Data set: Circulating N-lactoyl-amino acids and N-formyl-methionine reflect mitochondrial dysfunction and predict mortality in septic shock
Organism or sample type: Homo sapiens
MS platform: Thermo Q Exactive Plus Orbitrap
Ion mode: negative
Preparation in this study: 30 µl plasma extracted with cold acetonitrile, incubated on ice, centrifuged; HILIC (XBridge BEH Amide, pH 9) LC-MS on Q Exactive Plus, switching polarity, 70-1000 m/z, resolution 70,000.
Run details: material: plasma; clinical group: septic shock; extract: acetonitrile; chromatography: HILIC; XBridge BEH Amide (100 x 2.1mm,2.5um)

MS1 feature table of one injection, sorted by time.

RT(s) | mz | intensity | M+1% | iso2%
222 | 396.120 | 8.0e4 | - | -
222 | 273.092 | 7.6e4 | - | -
222 | 303.233 | 7.4e4 | - | -
222 | 185.082 | 7.4e4 | - | -
222 | 316.660 | 6.7e4 | - | -
222 | 123.020 | 6.5e4 | - | -
222 | 227.202 | 4.9e4 | - | -
222 | 141.031 | 4.9e4 | - | -
223 | 94.981 | 1.0e6 | - | -
223 | 263.022 | 9.3e5 | 27 | -
223 | 129.056 | 9.2e5 | 6 | -
223 | 79.957 | 8.6e5 | - | -
223 | 182.028 | 8.6e5 | - | -
223 | 142.051 | 8.5e5 | 13 | -
223 | 161.082 | 8.0e5 | - | -
223 | 151.007 | 7.5e5 | - | -
223 | 88.004 | 7.4e5 | - | -
223 | 249.044 | 7.3e5 | - | -
223 | 158.082 | 7.2e5 | - | -
223 | 131.035 | 6.0e5 | - | -
223 | 144.067 | 4.6e5 | - | -
223 | 105.044 | 4.5e5 | - | -
223 | 279.233 | 4.3e5 | 27 | -
223 | 125.991 | 4.3e5 | - | -
223 | 129.036 | 4.2e5 | - | -
223 | 119.045 | 4.0e5 | - | -
223 | 196.048 | 4.0e5 | - | -
223 | 313.093 | 3.7e5 | - | -
223 | 281.249 | 3.6e5 | 21 | -
223 | 106.981 | 3.5e5 | - | -
223 | 143.035 | 3.2e5 | - | -
223 | 217.035 | 3.0e5 | - | -
223 | 139.017 | 2.9e5 | - | -
223 | 130.051 | 2.8e5 | - | -
223 | 85.030 | 2.5e5 | - | -
223 | 127.015 | 2.4e5 | - | -
223 | 178.054 | 2.4e5 | - | -
223 | 112.015 | 2.0e5 | - | -
223 | 170.082 | 1.9e5 | - | -
223 | 359.135 | 1.7e5 | - | -
223 | 172.062 | 1.6e5 | - | -
223 | 99.045 | 1.6e5 | - | -
223 | 240.984 | 1.5e5 | - | -
223 | 527.050 | 1.5e5 | - | -
223 | 361.151 | 1.5e5 | - | -
223 | 92.975 | 1.4e5 | - | -
223 | 269.176 | 1.3e5 | - | -
223 | 273.008 | 1.3e5 | - | -
223 | 649.324 | 1.3e5 | - | -
223 | 512.269 | 1.2e5 | - | -
223 | 114.056 | 1.1e5 | - | -
223 | 157.051 | 1.0e5 | - | -
223 | 91.051 | 1.0e5 | - | -
223 | 156.030 | 9.9e4 | - | -
223 | 188.093 | 9.6e4 | - | -
223 | 323.134 | 9.2e4 | - | -
223 | 171.103 | 8.8e4 | - | -
223 | 523.291 | 8.6e4 | - | -
223 | 235.042 | 8.6e4 | - | -
223 | 198.065 | 8.0e4 | - | -
223 | 310.660 | 7.1e4 | - | -
223 | 297.243 | 5.9e4 | - | -
224 | 221.111 | 8.2e5 | - | -
224 | 90.019 | 7.6e5 | - | -
224 | 93.997 | 7.6e5 | - | -
224 | 183.139 | 7.5e5 | - | -
224 | 105.053 | 7.5e5 | - | -
224 | 180.034 | 5.2e5 | - | -
224 | 283.264 | 4.9e5 | 17 | -
224 | 145.014 | 4.8e5 | - | -
224 | 275.094 | 4.3e5 | - | -
224 | 234.081 | 4.2e5 | - | -
224 | 103.037 | 4.1e5 | - | -
224 | 74.025 | 4.0e5 | - | -
224 | 231.992 | 3.6e5 | - | -
224 | 144.030 | 3.4e5 | - | -
224 | 182.950 | 2.8e5 | - | -
224 | 111.045 | 2.5e5 | - | -
224 | 137.987 | 1.8e5 | - | -
224 | 284.991 | 1.7e5 | - | -
224 | 189.004 | 1.6e5 | - | -
224 | 152.002 | 1.6e5 | - | -
224 | 143.071 | 1.2e5 | - | -
224 | 115.004 | 1.2e5 | - | -
224 | 251.021 | 1.2e5 | - | -
224 | 305.151 | 1.2e5 | - | -
224 | 139.051 | 1.1e5 | - | -
224 | 465.188 | 9.9e4 | - | -
224 | 184.947 | 9.2e4 | - | -
224 | 110.025 | 8.2e4 | - | -
224 | 277.096 | 7.9e4 | - | -
224 | 171.066 | 7.7e4 | - | -
224 | 260.096 | 7.5e4 | - | -
224 | 113.061 | 7.1e4 | - | -
224 | 145.087 | 6.8e4 | - | -
224 | 241.218 | 5.1e4 | - | -
224 | 220.887 | 5.0e4 | - | -
225 | 139.007 | 8.2e5 | - | -
225 | 287.123 | 6.0e5 | - | -
225 | 115.040 | 5.1e5 | - | -
225 | 158.046 | 4.3e5 | - | -
225 | 233.045 | 2.1e5 | - | -
225 | 112.040 | 1.8e5 | - | -
225 | 523.255 | 1.7e5 | - | -
225 | 314.056 | 1.1e5 | - | -
225 | 303.012 | 1.1e5 | - | -
225 | 190.018 | 1.0e5 | - | -
225 | 88.041 | 1.0e5 | - | -
225 | 303.652 | 9.8e4 | - | -
225 | 140.035 | 4.1e4 | - | -
226 | 305.055 | 4.9e5 | - | -
226 | 330.919 | 3.9e5 | 26 | 46
226 | 100.004 | 3.6e5 | - | -
226 | 479.229 | 3.0e5 | - | -
226 | 107.050 | 2.9e5 | - | -
226 | 164.023 | 2.6e5 | - | -
226 | 274.003 | 2.3e5 | - | -
226 | 243.160 | 2.0e5 | - | -
226 | 276.978 | 1.6e5 | - | -
226 | 307.052 | 1.2e5 | - | -
226 | 500.279 | 1.2e5 | - | -
226 | 525.035 | 1.2e5 | - | -
226 | 349.003 | 1.2e5 | - | -
226 | 239.040 | 9.4e4 | - | -
226 | 150.056 | 9.2e4 | - | -
226 | 110.036 | 9.1e4 | - | -
227 | 233.084 | 7.5e5 | - | -
227 | 236.103 | 2.6e5 | - | -
227 | 345.156 | 2.3e5 | - | -
227 | 230.023 | 1.8e5 | - | -
227 | 232.087 | 1.7e5 | - | -
227 | 206.017 | 1.1e5 | - | -
227 | 259.013 | 1.0e5 | - | -
227 | 125.900 | 9.9e4 | - | -
227 | 143.131 | 9.6e4 | - | -
227 | 366.065 | 8.5e4 | - | -
227 | 289.189 | 7.9e4 | - | -
227 | 327.163 | 7.7e4 | - | -
227 | 302.644 | 5.7e4 | - | -
229 | 137.024 | 5.7e5 | - | -
229 | 312.073 | 5.4e5 | - | -
229 | 207.014 | 5.1e5 | - | -
229 | 210.932 | 4.6e5 | - | -
229 | 197.046 | 4.2e5 | - | -
229 | 130.087 | 3.8e5 | - | -
229 | 251.095 | 3.4e5 | - | -
229 | 232.976 | 3.0e5 | - | -
229 | 303.002 | 2.4e5 | - | -
229 | 303.135 | 2.3e5 | - | -
229 | 226.023 | 2.1e5 | - | -
229 | 173.093 | 2.0e5 | - | -
229 | 312.909 | 1.9e5 | - | -
229 | 168.041 | 1.5e5 | - | -
229 | 136.040 | 1.4e5 | - | -
229 | 325.166 | 1.4e5 | - | -
229 | 309.652 | 1.4e5 | - | -
229 | 328.998 | 9.4e4 | - | -
229 | 209.934 | 9.1e4 | - | -
229 | 248.064 | 8.7e4 | - | -
229 | 250.098 | 8.4e4 | - | -
229 | 114.936 | 7.7e4 | - | -
229 | 160.868 | 6.7e4 | - | -
229 | 591.319 | 4.8e4 | - | -
230 | 135.895 | 9.2e5 | 7 | 30
230 | 539.250 | 8.0e5 | 33 | -
230 | 181.072 | 7.1e5 | - | -
230 | 597.365 | 6.9e5 | 35 | -
230 | 262.039 | 6.8e5 | - | -
230 | 194.906 | 6.1e5 | - | -
230 | 315.042 | 5.9e5 | 10 | -
230 | 100.023 | 5.5e5 | - | -
230 | 132.900 | 4.4e5 | - | -
230 | 168.832 | 4.1e5 | - | -
230 | 265.057 | 3.3e5 | - | -
230 | 543.209 | 2.9e5 | - | -
230 | 144.012 | 2.9e5 | - | -
230 | 227.104 | 2.8e5 | - | -
230 | 242.044 | 2.7e5 | - | -
230 | 160.936 | 2.5e5 | - | -
230 | 229.119 | 2.2e5 | - | -
230 | 355.068 | 1.7e5 | - | -
230 | 343.995 | 1.6e5 | - | -
230 | 473.276 | 1.3e5 | - | -
230 | 161.842 | 1.2e5 | - | -
230 | 158.871 | 1.0e5 | - | -
230 | 168.050 | 1.0e5 | - | -
230 | 195.906 | 1.0e5 | - | -
230 | 244.041 | 9.4e4 | - | -
230 | 173.046 | 8.6e4 | - | -
230 | 187.061 | 8.4e4 | - | -
230 | 183.016 | 7.5e4 | - | -
230 | 144.103 | 6.7e4 | - | -
230 | 165.838 | 6.4e4 | - | -
230 | 653.283 | 4.8e4 | - | -
231 | 116.929 | 8.6e5 | - | -
231 | 334.660 | 7.8e5 | 42 | -
231 | 213.017 | 5.8e5 | - | -
231 | 201.027 | 5.6e5 | - | -
231 | 220.971 | 4.4e5 | - | -
231 | 121.051 | 4.1e5 | - | -
